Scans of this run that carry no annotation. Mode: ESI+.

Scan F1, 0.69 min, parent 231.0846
71.9106  1 / 87.9330  1 / 89.9447  1 / 107.1300  1 / 125.9144  1 / 159.0443  1 / 161.0956  1 / 173.0769  1 / 175.0371  2 / 175.0740  2 / 177.0325  1 / 185.0225  1 / 185.0948  1 / 185.1313  1 / 189.0174  2 / 189.0905  2 / 189.1259  2 / 203.0334  6 / 203.0685  3 / 207.9138  1 / 213.0899  1 / 213.1263  2 / 213.1622  1 / 220.7850  1 / 231.0829  100

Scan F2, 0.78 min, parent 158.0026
97.0072  18 / 106.9915  18 / 125.0021  100 / 130.0076  3 / 143.0126  2 / 148.0178  6 / 158.0024  9

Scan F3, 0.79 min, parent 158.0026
97.0071  19 / 106.9915  20 / 125.0021  100 / 130.0072  3 / 143.0125  2 / 148.0181  6 / 158.0024  9

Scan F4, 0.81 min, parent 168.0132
124.0390  5 / 130.9813  14 / 144.9970  100 / 153.9973  4 / 168.0134  8

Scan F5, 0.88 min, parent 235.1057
111.0531  16 / 121.1013  1 / 147.0803  1 / 151.0384  51 / 159.1169  1 / 163.0384  1 / 175.1477  1 / 179.1066  1 / 189.0180  1 / 189.0554  1 / 189.1264  1 / 193.1216  1 / 207.0286  4 / 207.0536  1 / 207.0661  1 / 217.0124  3 / 217.0488  2 / 217.1223  2 / 217.1574  3 / 235.1058  100

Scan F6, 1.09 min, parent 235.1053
111.0531  18 / 131.9733  1 / 151.0384  54 / 161.0594  1 / 163.0386  2 / 175.1111  2 / 177.0542  1 / 179.0334  2 / 179.1063  1 / 189.0542  2 / 189.1275  1 / 205.0491  2 / 207.0286  2 / 207.0651  2 / 217.0125  3 / 217.0483  2 / 217.1222  1 / 217.1585  2 / 235.1057  100

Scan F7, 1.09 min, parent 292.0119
52.0298  31 / 78.0320  36 / 115.9331  30 / 142.1873  29 / 148.9029  39 / 152.0218  52 / 173.0794  100 / 214.9617  34 / 263.0743  32 / 278.1846  36

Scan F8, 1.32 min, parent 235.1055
111.0530  15 / 151.0384  50 / 163.0385  4 / 175.0381  1 / 175.0747  2 / 191.0335  1 / 193.1216  1 / 207.0284  2 / 207.0643  3 / 217.0119  8 / 217.0494  1 / 217.1213  2 / 217.1585  2 / 235.1055  100

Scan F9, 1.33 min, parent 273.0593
56.9652  7 / 188.9846  13 / 197.0114  23 / 206.9956  100 / 215.0219  27 / 225.0061  73 / 230.0119  7 / 243.0150  3 / 248.0210  2 / 249.0417  4 / 249.9031  2 / 268.9945  7

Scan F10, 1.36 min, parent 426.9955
55.9282  4 / 56.9651  6 / 64.0791  4 / 67.9699  5 / 96.0674  4 / 108.0023  5 / 116.0600  4 / 153.9580  5 / 181.0155  7 / 199.0259  12 / 206.9958  61 / 215.0209  9 / 225.0061  100 / 233.0672  9 / 241.0009  25 / 243.0153  13 / 251.0788  5 / 259.0104  5 / 268.9938  12 / 287.0046  8 / 357.0261  8 / 409.0709  9

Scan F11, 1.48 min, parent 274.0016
56.9626  2 / 56.9654  5 / 179.0010  2 / 188.9852  14 / 197.0115  21 / 206.9958  100 / 215.0220  30 / 220.0276  2 / 225.0063  74 / 230.0117  8 / 243.0158  4 / 248.0219  2 / 249.0433  3 / 268.9966  5

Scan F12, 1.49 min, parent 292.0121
67.0576  49 / 98.8561  61 / 152.0236  68 / 190.9509  65 / 200.1613  64 / 205.1414  64 / 218.7545  65 / 225.0070  100 / 250.9662  62

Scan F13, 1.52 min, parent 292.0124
65.0372  83 / 108.9990  47 / 168.9216  50 / 185.0306  77 / 191.8362  56 / 207.1058  48 / 212.8776  55 / 225.0081  100 / 268.9923  98 / 274.0380  58 / 274.0692  82

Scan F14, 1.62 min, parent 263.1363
97.8720  1 / 116.9658  10 / 134.9756  2 / 163.0380  1 / 175.0742  1 / 185.0445  1 / 191.0329  1 / 193.0136  1 / 204.7568  1 / 205.0152  2 / 207.0281  2 / 207.0650  1 / 209.0420  2 / 216.8417  1 / 217.0491  3 / 217.1562  2 / 218.9763  1 / 219.0270  2 / 219.0997  1 / 235.0224  3 / 235.0583  3 / 245.0070  2 / 245.0431  1 / 245.1156  2 / 245.1517  1 / 249.0004  2 / 263.1361  100

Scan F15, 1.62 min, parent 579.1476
50.9572  3 / 150.8744  3 / 174.2198  3 / 210.2018  3 / 213.0375  5 / 231.0501  3 / 313.0886  6 / 327.0680  6 / 329.0818  5 / 358.9159  3 / 387.0886  18 / 389.1040  54 / 405.0999  5 / 431.1133  8 / 477.1184  3 / 519.1284  7 / 524.9191  3 / 534.6215  4 / 579.1516  100

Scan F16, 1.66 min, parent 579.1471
60.0647  2 / 64.0210  2 / 69.9784  2 / 90.0126  2 / 102.9735  2 / 112.0579  2 / 124.9955  2 / 195.0476  2 / 213.0362  5 / 215.0521  5 / 230.1367  2 / 233.8638  2 / 239.2723  2 / 273.7768  2 / 313.0877  4 / 322.1392  2 / 327.0672  7 / 329.0824  4 / 387.0881  16 / 389.1039  54 / 405.0989  5 / 431.1128  7 / 513.3928  2 / 519.1272  5 / 524.8870  4 / 556.9626  2 / 565.3904  2 / 579.1506  100

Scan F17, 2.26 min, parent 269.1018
73.0280  7 / 125.0590  5 / 135.0438  4 / 149.0592  26 / 151.0384  21 / 151.0745  5 / 153.0540  5 / 161.0595  9 / 167.0698  9 / 179.0327  7 / 179.0698  12 / 181.0496  11 / 181.0822  8 / 191.0332  5 / 191.0696  7 / 193.0495  7 / 195.0280  6 / 195.0640  4 / 203.0699  26 / 205.0497  8 / 205.0856  6 / 207.0647  5 / 207.0986  4 / 209.0447  10 / 213.0535  6 / 221.0800  5 / 223.0239  12 / 223.0593  68 / 223.0933  5 / 233.0801  15 / 237.0383  7 / 241.0492  18 / 241.0855  4 / 251.0544  17 / 251.0896  36 / 269.0990  100

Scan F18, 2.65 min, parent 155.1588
91.0538  16 / 92.0600  28 / 121.0976  76 / 130.0094  4 / 139.0147  2 / 155.1587  100

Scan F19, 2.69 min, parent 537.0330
215.0219  3 / 222.9906  20 / 241.0012  100 / 259.0117  15 / 264.0170  4 / 283.0479  2 / 371.0062  9 / 389.0166  2

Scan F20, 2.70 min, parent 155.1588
91.0538  17 / 92.0600  26 / 121.0976  73 / 130.0095  6 / 139.0148  3 / 155.1586  100

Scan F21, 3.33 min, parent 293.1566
105.0331  4 / 153.1099  2 / 171.1204  90 / 172.1238  5 / 275.1465  5 / 293.1569  100

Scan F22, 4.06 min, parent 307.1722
185.1362  100 / 186.1395  8 / 307.1728  76

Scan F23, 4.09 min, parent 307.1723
185.1361  100 / 186.1394  8 / 307.1726  76

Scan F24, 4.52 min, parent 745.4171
745.4165  100

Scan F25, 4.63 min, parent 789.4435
789.4417  100

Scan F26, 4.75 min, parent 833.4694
441.3490  1 / 833.4684  100

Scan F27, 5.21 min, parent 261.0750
59.0495  3 / 121.0279  6 / 131.0487  4 / 163.0385  7 / 201.0540  22 / 203.0332  99 / 207.0280  49 / 215.0695  15 / 219.0645  7 / 223.0229  15 / 233.0800  4 / 243.0643  59 / 261.0732  100

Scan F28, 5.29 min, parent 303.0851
137.0570  5 / 189.0155  100 / 215.1273  3 / 233.0076  5 / 271.0596  4 / 285.0741  2 / 303.0817  6

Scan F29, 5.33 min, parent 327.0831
133.0281  17 / 137.0590  7 / 149.0228  6 / 151.0385  100 / 165.0540  20 / 175.0381  30 / 203.0334  5 / 211.0760  8 / 225.0536  5 / 235.0741  5 / 237.0896  8 / 239.0694  12 / 241.0853  9 / 249.0541  6 / 253.0495  6 / 253.0850  12 / 257.0807  13 / 263.0691  10 / 265.0478  11 / 265.0856  10 / 267.0283  8 / 267.0640  25 / 267.0999  6 / 269.0416  14 / 271.0596  6 / 281.0464  15 / 281.0804  36 / 283.0948  11 / 285.0749  6 / 291.0644  12 / 295.0585  15 / 299.0710  13 / 299.0929  7 / 309.0384  39 / 309.0748  51 / 309.1116  7

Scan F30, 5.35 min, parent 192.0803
152.0651  1 / 164.0789  1 / 169.0643  42 / 192.0799  100

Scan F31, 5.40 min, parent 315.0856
83.0487  3 / 123.1165  3 / 149.0227  6 / 167.0701  7 / 170.0855  3 / 191.0339  5 / 201.0171  3 / 207.0804  5 / 211.0748  4 / 213.0535  3 / 219.0284  100 / 223.0753  10 / 225.0904  10 / 227.0700  8 / 229.0490  10 / 235.0748  28 / 239.0697  5 / 241.0495  3 / 241.0855  11 / 243.0287  4 / 243.0645  3 / 251.0698  40 / 253.0855  35 / 255.0645  12 / 255.0991  3 / 259.0783  3 / 269.0448  3 / 269.0803  93 / 273.0383  3 / 273.0745  6 / 279.0646  13 / 283.0588  7 / 287.0713  10 / 297.0396  6 / 297.0753  38 / 297.1101  4

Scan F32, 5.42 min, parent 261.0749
69.0331  10 / 95.0487  2 / 113.0593  14 / 145.0644  2 / 149.0230  100 / 167.0334  2 / 173.0593  5 / 175.0385  6 / 187.0751  4 / 197.0594  3 / 199.0750  3 / 201.0543  9 / 203.0335  16 / 215.0698  27 / 243.0649  5 / 261.0730  64

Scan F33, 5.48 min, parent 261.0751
71.0488  2 / 99.0436  3 / 117.0543  4 / 133.0281  14 / 145.0641  2 / 149.0230  5 / 151.0389  2 / 161.0230  27 / 163.0386  18 / 173.0591  2 / 179.0333  2 / 187.0749  3 / 189.0178  25 / 191.0334  8 / 197.0593  11 / 201.0541  5 / 203.0333  2 / 207.0283  59 / 215.0698  16 / 219.0647  8 / 225.0550  2 / 233.0593  2 / 233.0804  2 / 243.0646  53 / 261.0718  100

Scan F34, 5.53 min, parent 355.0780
137.0592  1 / 149.0232  1 / 151.0383  1 / 219.0287  2 / 239.0702  1 / 249.0905  1 / 253.0494  1 / 255.0273  1 / 263.0688  1 / 265.0858  1 / 267.0629  1 / 279.0643  1 / 281.0456  1 / 281.0780  1 / 283.0586  1 / 291.0646  1 / 291.0996  1 / 293.0792  2 / 295.0596  1 / 295.0956  1 / 296.0656  1 / 297.0375  1 / 297.0746  1 / 299.0549  1 / 309.0399  1 / 309.0746  3 / 309.1104  1 / 311.0884  24 / 319.0595  1 / 319.0964  1 / 323.0518  1 / 327.0614  2 / 337.0332  2 / 337.0686  12 / 337.1062  2 / 355.0804  100

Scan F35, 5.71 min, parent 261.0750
99.0435  2 / 133.0280  6 / 145.0644  2 / 149.0228  2 / 161.0228  6 / 163.0385  6 / 173.0592  8 / 186.0305  3 / 187.0385  3 / 187.0750  3 / 189.0175  3 / 191.0334  7 / 197.0591  7 / 201.0541  64 / 203.0333  16 / 205.0125  3 / 207.0281  10 / 214.0256  6 / 215.0697  11 / 219.0647  11 / 229.0489  22 / 243.0645  12 / 261.0724  100

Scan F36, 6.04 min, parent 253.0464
182.0146  1 / 225.0540  1 / 225.0901  1 / 253.0462  100

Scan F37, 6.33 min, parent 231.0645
133.0274  1 / 143.0488  22 / 147.0434  1 / 149.0230  1 / 157.0648  1 / 159.0436  14 / 163.0387  9 / 167.0851  1 / 171.0435  11 / 171.0792  2 / 173.0593  1 / 173.0952  1 / 175.0386  4 / 175.0755  1 / 185.0588  2 / 185.0961  3 / 187.0384  3 / 188.0464  11 / 189.0543  16 / 189.1272  1 / 195.0800  3 / 199.0386  18 / 203.0340  1 / 203.0699  4 / 203.1061  1 / 205.0491  2 / 207.0245  1 / 213.0540  6 / 213.0907  6 / 213.1264  1 / 216.0412  27 / 225.0337  1 / 231.0627  100

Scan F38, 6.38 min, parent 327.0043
83.0487  100 / 149.0229  32 / 178.9885  13 / 226.9520  15

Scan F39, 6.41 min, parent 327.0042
83.0487  100 / 133.0275  5 / 149.0227  40 / 165.0537  6 / 175.0381  5 / 178.9881  10 / 179.0221  5 / 211.0745  6 / 225.0530  6 / 225.0905  5 / 226.9524  13 / 239.0327  8 / 239.0695  17 / 239.1059  6 / 243.0648  5 / 251.0683  4 / 253.0852  7 / 255.0262  28 / 257.0788  6 / 263.0703  8 / 267.0645  20 / 267.0999  7 / 269.0445  5 / 281.0799  18 / 281.1132  5 / 285.0364  4 / 285.0742  6 / 291.0638  7 / 291.0984  5 / 295.0579  16 / 299.0696  20 / 299.0988  5 / 303.0203  6 / 309.0377  11 / 309.0745  33 / 309.1106  8

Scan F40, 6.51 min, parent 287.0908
83.0488  59 / 163.0386  46 / 191.0333  3 / 195.0798  2 / 199.0751  3 / 205.0490  2 / 223.0749  18 / 227.0700  3 / 231.0282  6 / 241.0854  100 / 251.0697  11 / 255.0642  4 / 269.0803  23 / 287.0871  83

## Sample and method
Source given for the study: environmental samples
Instrument: LTQ Orbitrap Elite
This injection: material: sea spray aerosol on filter
Study: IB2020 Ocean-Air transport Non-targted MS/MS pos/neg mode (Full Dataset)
